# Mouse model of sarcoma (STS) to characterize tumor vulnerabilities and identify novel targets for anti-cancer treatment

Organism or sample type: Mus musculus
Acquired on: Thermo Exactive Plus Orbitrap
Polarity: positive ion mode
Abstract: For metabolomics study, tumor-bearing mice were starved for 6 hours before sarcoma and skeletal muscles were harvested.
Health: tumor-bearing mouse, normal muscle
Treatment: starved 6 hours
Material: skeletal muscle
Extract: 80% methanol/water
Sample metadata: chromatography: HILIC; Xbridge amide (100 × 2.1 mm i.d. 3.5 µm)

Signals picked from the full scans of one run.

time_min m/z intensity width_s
9.33 599.939 7.5e4 7
9.33 434.962 7.4e4 7
9.33 824.913 7.3e4 8
9.33 525.922 7.0e4 7
9.33 734.923 6.3e4 7
9.33 460.925 6.3e4 9
9.33 766.873 6.3e4 7
9.33 684.868 6.2e4 11
9.33 582.899 5.9e4 8
9.33 816.926 5.5e4 6
9.33 228.947 5.2e4 7
9.33 572.969 4.8e4 7
9.33 516.968 4.6e4 8
9.33 556.922 4.4e4 7
9.33 466.980 4.4e4 11
9.33 193.131 4.3e4 14
9.33 71.242 3.9e4 6
9.35 546.957 4.7e5 8
9.35 702.976 4.3e5 7
9.35 644.934 4.3e5 9
9.35 392.990 2.9e5 9
9.35 761.017 2.9e5 7
9.35 418.989 2.8e5 8
9.35 329.007 2.8e5 12
9.35 784.979 2.8e5 7
9.35 172.980 2.7e5 11
9.35 726.937 2.4e5 8
9.35 438.917 2.3e5 11
9.35 390.994 2.3e5 9
9.35 578.962 2.1e5 9
9.35 336.986 2.0e5 9
9.35 472.998 2.0e5 9
9.35 278.945 1.8e5 9
9.35 500.993 1.7e5 9
9.35 458.946 1.5e5 9
9.35 526.989 1.5e5 5
9.35 509.949 1.4e5 8
9.35 534.976 1.3e5 6
9.35 808.940 1.3e5 8
9.35 146.019 1.2e5 9
9.35 476.934 1.2e5 7
9.35 540.949 1.2e5 8
9.35 575.977 1.2e5 6
9.35 505.955 1.2e5 7
9.35 558.938 1.1e5 7
9.35 710.963 1.1e5 7
9.35 516.988 1.1e5 8
9.35 843.020 1.1e5 6
9.35 513.941 1.1e5 7
9.35 638.999 1.1e5 7
9.35 517.936 1.1e5 8
9.35 328.937 9.9e4 8
9.35 866.982 9.8e4 6
9.35 310.987 9.7e4 9
9.35 595.945 9.2e4 6
9.35 360.947 9.0e4 9
9.35 500.896 8.8e4 9
9.35 485.987 8.3e4 7
9.35 582.996 8.3e4 8
9.35 832.901 7.9e4 7
9.35 508.991 7.6e4 11
9.35 607.926 7.5e4 7
9.35 263.985 7.2e4 12
9.35 662.959 7.2e4 7
9.35 622.952 7.1e4 8
9.35 660.965 7.1e4 8
9.35 606.958 6.9e4 8
9.35 474.919 6.8e4 8
9.35 352.969 6.6e4 9
9.35 284.986 6.1e4 6
9.35 123.003 5.9e4 8
9.35 541.897 5.7e4 9
9.35 544.882 5.7e4 11
9.35 270.978 5.3e4 8
9.35 590.993 5.1e4 8
9.35 890.942 5.0e4 6
9.35 390.911 4.8e4 7
9.35 623.899 4.6e4 7
9.35 492.943 3.9e4 8
9.35 384.908 3.8e4 9
9.37 90.977 2.2e5 11
9.37 474.993 1.3e5 9
9.37 550.951 8.4e4 8
9.37 750.897 8.4e4 9
9.37 567.991 7.5e4 5
9.37 611.918 6.4e4 6
9.37 135.003 5.7e4 8
9.37 673.954 5.3e4 6
9.37 124.938 4.1e4 18
9.39 268.984 4.0e5 9
9.39 246.933 3.0e5 11
9.39 586.892 1.6e5 12
9.39 556.996 1.5e5 9
9.39 520.920 1.4e5 11
9.39 468.947 1.2e5 8
9.39 411.010 1.0e5 9
9.39 427.945 7.8e4 8
9.39 536.894 6.9e4 11
9.39 518.966 6.1e4 7
9.39 268.975 5.9e4 9
9.39 350.984 5.8e4 8
9.39 533.910 5.5e4 9
9.39 721.002 4.9e4 7
9.39 684.925 4.6e4 8
9.39 493.014 4.5e4 7
9.39 463.887 4.4e4 8
9.39 186.982 4.1e4 11
9.39 119.008 3.6e4 6
9.39 192.015 3.5e4 7
9.39 222.005 3.1e4 17
9.41 344.985 3.9e5 13
9.41 268.987 3.5e5 9
9.41 180.979 3.4e5 20
9.41 128.950 2.8e5 8
9.41 422.886 2.3e5 13
9.41 356.914 2.2e5 11
9.41 226.905 1.9e5 13
9.41 186.989 1.9e5 7
9.41 302.975 1.8e5 12
9.41 426.988 1.8e5 11
9.41 204.994 1.7e5 18
9.41 200.041 1.6e5 14
9.41 668.895 1.2e5 12
9.41 602.923 1.1e5 8
9.41 400.903 9.0e4 8
9.41 384.978 8.6e4 11
9.41 368.946 8.4e4 12
9.41 318.900 8.0e4 13
9.41 521.929 7.8e4 8
9.41 305.002 7.7e4 17
9.41 442.950 7.5e4 8
9.41 439.926 7.3e4 7
9.41 399.928 7.2e4 13
9.41 288.993 7.2e4 16
9.41 492.908 5.9e4 9
9.41 296.919 5.8e4 8
9.41 169.986 5.7e4 16
9.41 310.958 5.5e4 11
9.41 450.949 4.5e4 8
9.41 326.984 4.5e4 11
9.41 459.894 4.1e4 8
9.41 212.963 4.0e4 8
9.41 632.952 3.9e4 6
9.41 454.834 3.8e4 7
9.41 728.915 3.6e4 6
9.41 551.333 3.4e4 16
9.41 542.927 2.7e4 5
9.41 172.035 2.4e4 14
9.43 186.912 2.7e5 14
9.43 220.971 2.0e5 18
9.43 286.997 1.4e5 12
9.43 380.875 1.2e5 16
9.43 286.944 7.9e4 14
9.43 176.041 7.5e4 12
9.43 208.939 7.4e4 12
9.43 136.048 7.3e4 17
9.43 266.898 7.2e4 12
9.43 154.059 6.2e4 16
9.43 402.883 4.7e4 5
9.43 304.970 3.5e4 10
9.43 478.852 2.6e4 6
9.45 178.059 1.9e5 21
9.45 157.084 4.1e4 20
9.45 129.052 3.6e4 21
9.45 462.821 3.3e4 11
9.45 326.935 3.0e4 5
9.45 268.903 2.4e4 10
9.47 244.933 5.6e4 11
9.47 270.965 3.5e4 16
9.47 286.034 3.5e4 6
9.47 246.181 2.8e4 7
9.47 282.871 2.7e4 10
9.47 204.923 2.3e4 6
9.47 332.869 2.1e4 6
9.47 486.840 2.1e4 5
9.49 170.033 2.4e5 10
9.49 127.098 5.5e4 44
9.49 188.962 5.1e4 13
9.49 299.208 3.8e4 8
9.49 152.022 3.4e4 7
9.49 246.982 2.8e4 9
9.51 194.033 5.3e4 4
9.51 89.107 3.5e4 8
9.51 228.955 3.4e4 11
9.51 112.081 2.6e4 20
9.51 164.017 2.0e4 13
9.53 198.989 1.3e5 17
9.53 204.940 9.7e4 16
9.53 302.208 9.3e4 14
9.53 183.012 7.3e4 25
9.53 162.929 4.8e4 16
9.53 396.849 4.6e4 12
9.53 450.019 3.9e4 14
9.53 141.001 3.5e4 20
9.53 186.944 3.1e4 13
9.53 206.990 2.3e4 12
9.55 160.134 1.3e5 55
9.55 265.112 1.1e5 12
9.55 283.020 9.3e4 27
9.55 138.968 7.6e4 18
